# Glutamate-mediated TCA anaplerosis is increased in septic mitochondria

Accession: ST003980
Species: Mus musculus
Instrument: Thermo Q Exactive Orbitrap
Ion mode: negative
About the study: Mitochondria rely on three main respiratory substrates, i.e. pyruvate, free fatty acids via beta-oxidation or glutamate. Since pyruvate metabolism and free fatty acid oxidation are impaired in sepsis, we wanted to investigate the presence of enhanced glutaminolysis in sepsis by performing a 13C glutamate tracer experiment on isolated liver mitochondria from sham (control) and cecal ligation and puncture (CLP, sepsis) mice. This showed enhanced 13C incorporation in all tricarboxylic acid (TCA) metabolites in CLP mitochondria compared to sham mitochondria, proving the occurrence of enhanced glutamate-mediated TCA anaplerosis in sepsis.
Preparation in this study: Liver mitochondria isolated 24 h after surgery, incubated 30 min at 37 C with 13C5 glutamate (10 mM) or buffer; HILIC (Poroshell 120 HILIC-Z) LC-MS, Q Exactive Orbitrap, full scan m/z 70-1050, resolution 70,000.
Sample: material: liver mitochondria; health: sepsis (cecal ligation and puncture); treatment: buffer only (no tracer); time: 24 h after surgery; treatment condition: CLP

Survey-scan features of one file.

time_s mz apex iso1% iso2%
84 271.005 2.1e5 - -
84 311.116 1.9e5 - -
84 154.099 1.9e5 - -
84 249.023 1.8e5 - -
84 186.101 1.5e6 6 -
84 305.159 1.2e6 11 -
84 346.186 5.6e5 - -
84 375.155 4.5e5 - -
84 246.122 4.2e5 - -
84 412.148 3.7e5 16 -
84 222.078 2.7e5 - -
84 115.088 2.7e5 - -
84 330.143 2.3e5 - -
84 325.126 2.2e5 - -
84 286.103 2.1e5 - -
84 185.094 2.1e5 - -
84 101.072 2.0e5 - -
84 918.328 1.9e5 40 -
85 274.142 3.9e6 13 -
85 189.089 3.1e6 8 -
85 232.095 2.0e6 8 2
85 131.083 5.3e5 - -
85 298.115 3.7e5 - -
85 321.131 2.7e5 - -
85 174.089 2.1e5 - -
85 182.050 2.1e5 - -
85 178.073 1.9e5 - -
85 399.157 1.8e5 - -
85 205.084 1.6e6 8 -
85 246.110 1.1e6 - -
85 264.110 7.3e5 - -
85 201.089 5.6e5 - -
85 273.122 4.7e5 - -
85 480.186 4.1e5 - -
85 296.124 2.6e5 - -
85 706.241 2.0e5 - -
85 605.195 2.0e5 - -
85 766.262 1.9e5 30 -
86 426.163 8.2e5 - -
86 503.164 7.0e5 - -
86 192.088 5.7e5 - -
86 604.211 4.0e5 25 -
86 339.142 3.3e5 - -
86 544.190 2.4e5 - -
87 501.195 2.7e6 - -
87 531.206 2.5e6 - -
87 517.191 1.6e6 - -
87 556.167 1.4e6 - -
87 563.185 6.5e5 - -
88 71.013 1.5e6 - -
88 114.041 4.5e5 - -
88 430.122 3.3e5 - -
88 380.087 2.8e5 - -
88 342.121 2.3e6 - -
88 342.118 1.7e6 - -
88 113.930 1.3e6 - -
88 113.024 1.1e6 - -
88 469.133 6.7e5 - -
88 85.280 6.4e5 - -
88 117.125 2.5e5 - -
88 249.062 2.4e5 - -
89 417.126 4.6e6 16 -
89 76.139 3.6e6 - -
89 119.034 2.5e6 - -
89 684.199 2.1e6 35 -
89 71.014 2.1e6 - -
89 429.127 1.5e6 - -
89 342.124 1.4e6 - -
89 445.158 1.3e6 - -
89 729.230 1.2e6 41 -
89 170.809 1.1e6 - -
89 431.142 9.6e5 - -
89 681.210 9.5e5 40 -
89 82.586 8.8e5 - -
89 443.142 7.6e5 19 -
89 76.251 5.3e5 - -
89 445.121 4.9e5 - -
89 464.143 4.8e5 - -
89 117.124 4.2e5 - -
89 339.094 3.7e5 - -
89 441.127 3.3e5 - -
89 171.060 2.8e5 - -
89 459.137 2.7e5 - -
89 128.587 2.5e5 - -
89 170.935 2.2e5 - -
89 82.697 2.1e5 - -
89 117.195 2.0e5 - -
90 71.013 2.3e6 - -
90 179.056 2.0e6 - -
90 388.111 1.2e6 - -
90 384.116 4.3e5 - -
90 521.174 4.2e5 - -
90 435.093 3.3e5 - -
90 339.282 2.7e5 - -
90 678.051 2.0e5 - -
90 79.957 3.2e5 - -
90 682.750 2.6e5 - -
91 221.067 3.1e6 10 -
91 89.024 1.5e6 - -
91 85.279 1.2e6 - -
91 341.087 5.6e5 - -
91 501.220 3.7e5 - -
91 100.285 3.2e5 - -
91 92.326 2.4e5 - -
91 341.099 3.8e6 - -
91 113.025 1.1e6 - -
91 719.202 8.5e5 - -
91 114.056 6.3e5 - -
91 180.060 2.2e5 - -
91 141.019 2.2e5 - -
91 101.021 1.9e5 - -
92 550.156 1.5e6 - -
92 401.114 5.9e5 - -
92 85.030 3.2e5 - -
92 239.078 3.1e5 - -
92 558.217 2.7e5 - -
92 548.168 2.3e5 - -
92 559.202 2.3e5 - -
92 101.025 1.5e6 - -
92 161.046 9.6e5 - -
92 87.045 8.3e5 - -
92 458.189 7.5e5 - -
92 473.164 5.3e5 - -
92 99.009 4.0e5 - -
92 128.036 3.1e5 - -
92 405.109 3.0e5 - -
92 476.164 2.7e5 - -
92 76.251 2.0e5 - -
93 79.957 1.3e6 - -
93 119.035 1.1e6 - -
93 99.147 9.6e5 - -
93 75.009 8.1e5 - -
93 143.035 4.0e5 - -
93 115.040 3.7e5 - -
93 556.167 3.4e5 - -
94 180.088 1.2e6 - -
94 159.103 9.5e5 - -
94 209.062 5.5e5 - -
94 137.548 4.0e5 - -
94 129.020 3.1e5 - -
94 829.291 2.7e5 - -
94 207.052 2.1e5 - -
94 543.206 1.9e5 - -
94 71.014 7.4e5 - -
94 545.222 5.7e5 - -
94 586.248 4.6e5 - -
94 99.259 3.9e5 - -
94 527.212 3.6e5 - -
94 720.205 2.8e5 - -
94 73.030 2.1e5 - -
94 106.773 1.9e5 - -
95 99.147 1.2e6 - -
95 452.136 9.2e5 - -
95 550.214 6.5e5 - -
95 243.063 3.2e5 - -
95 99.147 2.9e5 - -
95 88.004 1.8e5 - -
96 89.024 2.2e6 - -
96 208.071 1.3e6 - -
96 79.957 1.2e6 - -
96 89.024 1.0e6 - -
96 208.059 8.1e5 - -
96 609.190 6.7e5 - -
96 267.074 6.6e5 - -
96 683.160 2.6e5 - -
96 951.300 2.1e5 - -
96 95.025 1.9e5 - -
96 101.025 1.3e6 - -
96 209.065 1.1e6 - -
96 79.958 8.7e5 - -
96 209.071 3.6e5 - -
96 550.147 3.4e5 - -
96 114.020 2.3e5 - -
96 129.056 2.1e5 - -
96 135.031 1.9e5 - -
96 125.025 1.9e5 - -
96 550.139 1.9e5 - -
97 341.099 3.1e6 13 -
97 210.072 4.3e5 - -
97 746.254 3.2e5 - -
98 550.220 3.4e5 - -
98 515.211 3.2e5 - -
98 99.259 3.0e5 - -
98 212.076 3.7e6 - -
98 550.205 1.2e6 - -
98 134.048 5.4e5 - -
98 87.009 5.1e5 - -
98 85.030 2.7e5 - -
98 73.030 2.5e5 - -
98 493.144 2.3e5 - -
99 469.133 3.0e5 - -
99 145.062 2.2e5 - -
99 134.025 1.8e5 - -
99 105.038 9.7e5 - -
99 103.040 9.5e5 - -
99 550.148 3.2e5 - -
99 340.944 2.2e5 - -
100 75.009 1.1e6 - -
100 127.015 7.1e5 - -
100 71.014 5.7e5 - -
